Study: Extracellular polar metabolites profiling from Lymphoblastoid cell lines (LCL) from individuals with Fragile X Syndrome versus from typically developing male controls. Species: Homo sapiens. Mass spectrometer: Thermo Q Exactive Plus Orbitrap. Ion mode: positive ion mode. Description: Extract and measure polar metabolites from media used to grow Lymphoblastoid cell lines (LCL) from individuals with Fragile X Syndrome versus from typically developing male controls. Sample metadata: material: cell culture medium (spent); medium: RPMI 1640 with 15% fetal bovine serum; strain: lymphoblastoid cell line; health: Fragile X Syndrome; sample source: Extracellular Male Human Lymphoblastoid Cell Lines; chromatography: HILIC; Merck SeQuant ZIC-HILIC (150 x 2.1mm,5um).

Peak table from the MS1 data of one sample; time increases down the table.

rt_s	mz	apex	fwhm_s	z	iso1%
28	142.159	2.5e4	36	-	-
28	191.085	2.3e4	9	-	-
28	199.108	2.2e4	13	-	-
28	170.065	2.1e4	13	-	-
30	125.090	2.7e4	9	-	-
30	154.134	2.1e4	13	-	-
31	161.107	2.8e4	23	-	-
31	130.166	2.7e4	10	-	-
31	150.991	2.5e4	36	-	-
31	116.144	2.3e4	13	-	-
31	74.072	2.2e4	15	-	-
31	209.153	1.9e4	12	-	-
32	215.158	3.3e4	42	-	-
32	214.971	3.3e4	66	-	-
32	226.180	2.6e4	31	-	-
32	174.007	2.4e4	15	-	-
32	182.190	2.3e4	19	-	-
32	760.219	2.1e4	28	-	-
32	300.201	2.0e4	22	-	-
32	877.800	1.9e4	15	-	-
32	492.404	1.9e4	10	-	-
34	179.118	3.0e4	55	-	-
34	253.923	2.8e4	26	-	-
34	127.073	2.4e4	15	-	-
34	371.162	2.2e4	29	-	-
35	144.113	3.7e4	89	-	-
35	204.124	2.7e4	15	-	-
35	344.227	2.6e4	89	-	-
35	112.040	2.6e4	26	-	-
37	130.164	8.4e4	45	-	-
37	111.075	3.1e4	36	-	-
37	198.185	2.6e4	34	-	-
37	154.123	2.6e4	25	-	-
37	710.517	2.5e4	36	-	-
37	209.103	2.5e4	32	-	-
37	203.183	2.4e4	10	-	-
37	182.117	2.3e4	9	-	-
38	168.946	3.8e4	83	-	-
38	183.113	3.5e4	83	-	-
38	174.131	3.3e4	15	-	-
38	135.092	3.0e4	20	-	-
38	197.103	2.7e4	38	-	-
38	201.160	2.5e4	12	-	-
38	296.045	2.5e4	32	-	-
38	208.181	2.5e4	12	-	-
40	114.104	3.4e4	6	-	-
40	132.150	2.8e4	34	-	-
40	259.201	2.7e4	31	-	-
40	188.005	2.6e4	13	-	-
40	240.170	2.5e4	16	-	-
40	131.126	2.4e4	13	-	-
41	319.895	3.2e4	98	-	-
41	183.088	2.5e4	58	-	-
43	283.175	3.2e4	12	-	-
43	312.362	3.0e4	20	-	-
43	159.168	2.6e4	36	-	-
43	231.206	2.6e4	57	-	-
43	218.103	2.4e4	16	-	-
44	160.109	3.3e4	15	-	-
44	168.175	3.2e4	31	-	-
44	311.305	2.9e4	73	-	-
44	180.077	2.8e4	19	-	-
44	232.118	2.4e4	19	-	-
44	175.131	2.4e4	15	-	-
44	219.174	2.1e4	13	-	-
46	131.156	5.6e4	25	-	-
46	144.077	3.1e4	20	-	-
46	114.104	2.9e4	10	-	-
47	130.154	1.0e5	38	-	-
47	130.163	8.2e4	25	-	-
47	113.103	3.0e4	74	-	-
47	685.202	2.6e4	29	-	-
47	152.107	2.3e4	38	-	-
48	145.108	3.3e4	34	-	-
48	105.111	3.0e4	34	-	-
48	227.175	2.1e4	9	-	-
50	130.166	4.4e4	28	-	-
50	197.128	3.6e4	55	-	-
50	206.103	3.3e4	77	-	-
50	160.097	3.0e4	35	-	-
50	261.121	2.5e4	19	-	-
50	211.108	2.4e4	12	-	-
51	220.119	3.5e4	89	-	-
51	388.253	3.4e4	22	-	-
51	369.383	2.5e4	19	-	-
51	133.105	2.4e4	12	-	-
51	142.142	2.2e4	6	-	-
53	253.923	2.4e4	23	-	-
54	680.479	3.1e4	45	-	-
54	170.081	2.3e4	20	-	-
54	160.152	2.2e4	6	-	-
54	149.096	2.1e4	10	-	-
56	218.211	3.4e4	82	-	-
56	126.077	2.7e4	32	-	-
56	186.112	2.7e4	9	-	-
56	218.103	2.6e4	7	-	-
56	226.107	2.5e4	19	-	-
57	84.064	2.2e4	13	-	-
57	150.027	1.9e4	16	-	-
59	228.123	3.0e4	6	-	-
59	154.053	2.4e4	9	-	-
59	226.180	2.3e4	15	-	-
59	212.164	2.2e4	17	-	-
60	150.077	2.6e4	15	-	-
60	220.169	2.0e4	13	-	-
62	114.104	3.9e4	15	-	-
62	130.032	3.4e4	86	-	-
62	156.102	3.4e4	61	-	-
62	225.123	3.0e4	57	-	-
62	204.124	3.0e4	32	-	-
62	163.123	2.5e4	20	-	-
62	115.954	2.4e4	15	-	-
63	185.092	2.5e4	28	-	-
63	204.223	2.5e4	22	-	-
63	259.201	2.5e4	13	-	-
64	87.092	3.9e5	7	-	-
64	198.124	3.2e4	105	-	-
64	184.133	3.1e4	32	-	-
64	344.075	2.9e4	26	-	-
64	240.170	2.6e4	13	-	-
64	241.179	2.2e4	20	-	-
66	133.086	3.2e4	10	-	-
66	140.037	3.0e4	31	-	-
66	152.107	3.0e4	25	-	-
66	152.118	2.8e4	63	-	-
66	83.050	2.7e4	16	-	-
66	114.104	2.6e4	13	-	-
66	144.077	2.6e4	28	-	-
67	94.045	2.9e4	13	-	-
67	191.085	2.3e4	13	-	-
67	147.080	2.0e4	10	-	-
69	274.910	4.1e4	87	-	-
69	133.134	2.2e4	12	-	-
70	127.061	3.3e4	64	-	-
70	160.097	2.8e4	50	-	-
70	170.129	2.8e4	39	-	-
70	215.175	2.4e4	12	-	-
72	153.113	3.4e4	29	-	-
72	145.108	3.2e4	41	-	-
72	140.093	2.6e4	9	-	-
72	212.118	2.4e4	25	-	-
73	88.051	3.2e4	26	-	-
73	140.143	2.6e4	12	-	-
73	154.134	2.4e4	20	-	-
73	209.128	1.9e4	12	-	-
75	139.061	2.8e4	41	-	-
75	185.184	2.7e4	34	-	-
75	214.144	2.7e4	7	-	-
75	154.123	2.6e4	35	-	-
75	192.088	2.5e4	10	-	-
75	223.169	2.4e4	10	-	-
75	120.102	2.2e4	9	-	-
75	201.113	2.2e4	10	-	-
76	187.098	4.2e4	104	-	-
76	117.960	2.8e4	20	-	-
76	168.138	2.5e4	10	-	-
76	228.123	2.4e4	17	-	-
76	164.143	2.4e4	19	-	-
76	205.086	2.3e4	19	-	-
76	144.065	2.3e4	12	-	-
78	114.104	2.7e4	23	-	-
78	184.169	2.3e4	13	-	-
78	133.105	2.2e4	34	-	-
79	285.334	2.9e4	38	-	-
79	230.175	2.8e4	13	-	-
79	168.175	2.5e4	13	-	-
79	140.037	2.3e4	22	-	-
79	150.027	2.0e4	7	-	-
81	327.300	3.5e4	70	-	-
81	196.108	3.5e4	29	-	-
81	149.071	3.4e4	20	-	-
81	138.128	3.1e4	19	-	-
81	71.069	3.0e4	44	-	-
81	154.061	3.0e4	105	-	-
81	163.086	2.7e4	44	-	-
81	127.073	2.6e4	35	-	-
81	365.207	2.3e4	19	-	-
81	219.124	2.3e4	13	-	-
81	171.185	2.2e4	15	-	-
82	216.124	3.3e4	69	-	-
82	215.158	2.8e4	13	-	-
82	878.812	2.7e4	12	-	-
82	425.446	2.5e4	10	-	-
82	161.107	2.5e4	19	-	-
82	312.362	2.4e4	18	-	-
82	180.077	2.4e4	45	-	-
82	174.131	2.4e4	9	-	-
82	176.143	2.2e4	9	-	-
83	125.090	3.4e4	76	-	-
83	183.088	3.0e4	18	-	-
83	214.108	2.7e4	25	-	-
83	194.104	2.6e4	23	-	-
83	187.108	2.5e4	9	-	-
83	218.103	2.4e4	16	-	-
83	343.295	2.1e4	16	-	-
85	208.133	3.8e4	85	-	-
85	133.076	2.7e4	41	-	-
85	115.954	2.5e4	12	-	-
85	175.131	2.3e4	25	-	-
85	119.061	2.2e4	15	-	-
86	121.040	3.0e4	77	-	-
86	88.079	2.9e4	31	-	-
88	283.175	2.6e4	35	-	-
88	241.180	2.4e4	15	-	-
88	259.201	2.2e4	23	-	-
89	237.196	3.4e5	63	1	16
89	206.154	1.1e5	53	-	-
89	160.109	4.4e4	41	-	-
89	194.905	3.3e4	83	-	-
89	204.124	3.1e4	26	-	-
89	227.175	2.9e4	41	-	-
89	206.067	2.6e4	29	-	-
89	135.092	2.5e4	19	-	-
89	168.065	2.3e4	34	-	-
89	219.174	2.3e4	15	-	-
89	140.118	2.2e4	18	-	-
89	768.574	2.2e4	12	-	-
91	429.278	3.4e4	58	-	-
91	141.983	3.3e4	35	-	-
91	228.123	2.8e4	10	-	-
91	113.112	2.4e4	15	-	-
91	685.202	2.4e4	19	-	-
91	168.102	1.9e4	16	-	-
92	185.128	3.8e4	96	-	-
92	192.088	3.2e4	10	-	-
92	161.165	3.1e4	26	-	-
92	197.128	2.8e4	26	-	-
92	152.118	2.6e4	28	-	-
92	300.201	2.4e4	12	-	-
94	79.022	2.9e4	44	-	-
94	88.095	2.6e4	26	-	-
94	526.476	2.3e4	9	-	-
94	221.074	2.1e4	12	-	-
94	231.206	2.1e4	16	-	-
95	117.960	3.2e4	35	-	-
95	114.104	2.8e4	19	-	-
95	215.175	2.8e4	15	-	-
95	126.078	2.6e4	39	-	-
95	210.124	2.2e4	15	-	-
95	186.112	2.2e4	12	-	-
95	140.143	2.1e4	13	-	-
97	212.164	2.6e4	16	-	-
97	166.123	2.4e4	15	-	-
97	904.828	2.2e4	25	-	-
97	126.074	2.1e4	12	-	-
98	132.150	4.2e4	32	-	-
98	160.984	3.0e4	23	-	-
98	240.170	2.1e4	19	-	-
99	133.063	3.0e4	39	-	-
99	425.446	3.0e4	22	-	-
99	215.158	2.8e4	10	-	-
99	170.129	2.6e4	15	-	-
99	176.143	2.3e4	16	-	-
101	182.190	4.5e4	42	-	-
101	902.813	3.0e4	32	-	-
101	124.040	2.4e4	32	-	-
101	202.207	1.8e4	10	-	-
102	88.079	6.1e4	29	-	-
102	174.007	3.0e4	31	-	-
102	124.041	2.6e4	15	-	-
104	184.169	3.2e4	25	-	-
104	130.164	3.1e4	17	-	-
104	285.334	2.9e4	9	-	-
104	152.093	2.4e4	13	-	-
104	226.180	2.4e4	32	-	-
104	261.130	1.8e4	10	-	-
105	115.954	3.6e4	18	-	-
105	134.096	2.9e4	19	-	-
105	214.108	2.5e4	12	-	-
107	93.041	3.3e4	58	-	-
107	230.175	2.9e4	9	-	-
107	112.040	2.3e4	10	-	-
107	173.082	2.3e4	10	-	-
108	94.045	2.6e4	13	-	-
108	149.071	2.5e4	9	-	-
108	113.112	2.2e4	15	-	-
110	215.154	3.5e4	6	-	-
110	178.086	2.4e4	6	-	-
111	371.351	1.4e5	9	1	20
111	486.345	1.4e5	10	1	22
111	388.378	5.6e4	6	-	-
111	147.065	3.0e4	26	-	-
111	197.103	2.4e4	19	-	-
113	475.297	1.3e5	9	-	-
113	492.323	1.2e5	7	-	-
113	184.108	3.3e4	111	-	-
113	71.050	3.1e4	71	-	-
113	169.072	2.6e4	10	-	-
113	188.110	2.6e4	16	-	-
114	531.405	4.8e4	10	-	-
114	371.162	2.9e4	10	-	-
114	230.248	2.8e4	20	-	-
116	408.368	7.0e4	15	-	-
116	489.356	4.8e4	6	-	-
116	759.221	3.8e4	10	-	-
117	708.511	3.9e5	13	1	48
117	628.194	1.9e5	9	1	56
117	663.453	1.7e5	13	1	43
117	702.213	1.5e5	7	1	53
117	684.202	1.0e5	15	-	-
117	355.069	9.4e4	9	-	-
117	776.231	8.8e4	7	1	74
117	556.344	7.7e4	9	-	-
117	680.479	7.5e4	23	-	-
117	364.342	6.7e4	13	-	-
117	121.029	5.6e4	6	-	-
117	248.059	4.0e4	7	-	-
118	371.101	2.6e5	9	1	25
118	279.159	2.2e5	13	1	19
118	223.063	1.9e5	10	-	-
118	554.175	1.5e5	9	1	48
118	133.101	1.5e5	13	-	-
118	190.050	1.3e5	13	-	-
118	445.120	8.9e4	9	-	-
118	167.034	8.0e4	9	-	-
118	685.203	7.3e4	17	1	56
118	190.071	7.1e4	7	-	-
118	352.042	5.7e4	6	-	-
118	536.165	4.8e4	10	-	-
118	850.249	4.8e4	9	-	-
118	214.180	3.7e4	10	-	-
118	114.105	3.4e4	20	-	-
120	484.189	3.3e5	10	1	31
120	529.247	3.2e5	10	1	31
120	309.159	2.6e5	7	1	19
120	297.082	1.3e5	10	-	-
120	299.138	1.3e5	9	-	-
120	510.436	1.1e5	10	-	-
120	420.331	9.6e4	12	-	-
120	463.130	8.7e4	9	-	-
120	337.200	8.5e4	10	-	-
120	422.383	8.2e4	10	-	-
120	409.179	8.0e4	7	-	-
120	812.613	6.1e4	10	-	-
120	448.363	4.8e4	12	-	-
120	670.271	4.6e4	6	-	-
120	452.337	4.5e4	7	-	-
120	74.099	3.8e4	15	-	-
121	760.584	3.6e5	13	1	48
121	332.069	2.0e5	9	-	-
121	226.180	1.9e5	12	-	-
121	810.599	1.8e5	13	1	45
121	732.552	1.6e5	13	-	-
121	808.583	1.1e5	13	1	60
121	438.378	1.1e5	9	-	-
121	546.342	1.1e5	9	-	-
121	786.600	1.1e5	12	1	51
121	399.250	1.1e5	10	-	-
121	466.410	1.1e5	10	-	-
121	584.262	1.1e5	9	-	-
121	482.405	9.9e4	9	-	-
121	468.389	9.7e4	10	-	-
121	512.415	9.7e4	9	-	-
121	554.462	9.6e4	12	-	-
121	244.190	9.6e4	12	-	-
121	209.153	9.2e4	17	-	-
121	788.615	9.1e4	13	1	48
121	758.568	8.8e4	12	1	49
121	784.583	8.1e4	12	-	-
121	526.431	7.9e4	10	-	-
121	556.441	7.7e4	10	-	-
121	598.488	7.5e4	9	-	-
121	452.394	7.5e4	12	-	-
121	642.514	7.3e4	9	-	-
121	610.183	7.3e4	15	1	61
121	532.290	7.2e4	9	-	-
121	369.351	7.1e4	17	-	-
121	380.337	6.8e4	9	-	-
121	836.614	6.7e4	10	-	-
121	208.169	6.5e4	6	-	-
121	706.537	6.4e4	10	-	-
121	348.201	6.3e4	7	-	-
121	806.568	6.3e4	9	-	-
121	496.420	6.2e4	12	-	-
121	600.467	6.1e4	7	-	-
121	544.326	6.1e4	7	-	-
121	547.218	5.9e4	7	-	-
121	570.457	5.8e4	9	-	-
121	834.599	5.5e4	10	-	-
121	540.446	5.4e4	9	-	-
121	526.410	5.3e4	7	-	-
121	686.540	5.2e4	7	-	-
121	488.358	4.5e4	7	-	-
123	287.149	3.4e5	9	-	-
123	449.348	2.6e5	10	1	26
123	505.411	1.5e5	12	-	-
123	782.568	1.2e5	12	1	54
123	424.363	9.8e4	9	-	-
123	460.269	9.4e4	10	-	-
123	734.568	6.5e4	16	-	-
123	562.337	6.4e4	9	-	-
123	394.352	5.6e4	7	-	-
123	378.357	4.9e4	13	-	-
123	314.268	4.1e4	25	-	-
123	356.279	4.0e4	6	-	-
123	584.472	3.8e4	7	-	-
124	171.138	1.2e5	22	-	-
124	149.060	1.0e5	19	-	-
124	448.327	9.1e4	10	-	-
124	388.342	7.2e4	10	-	-
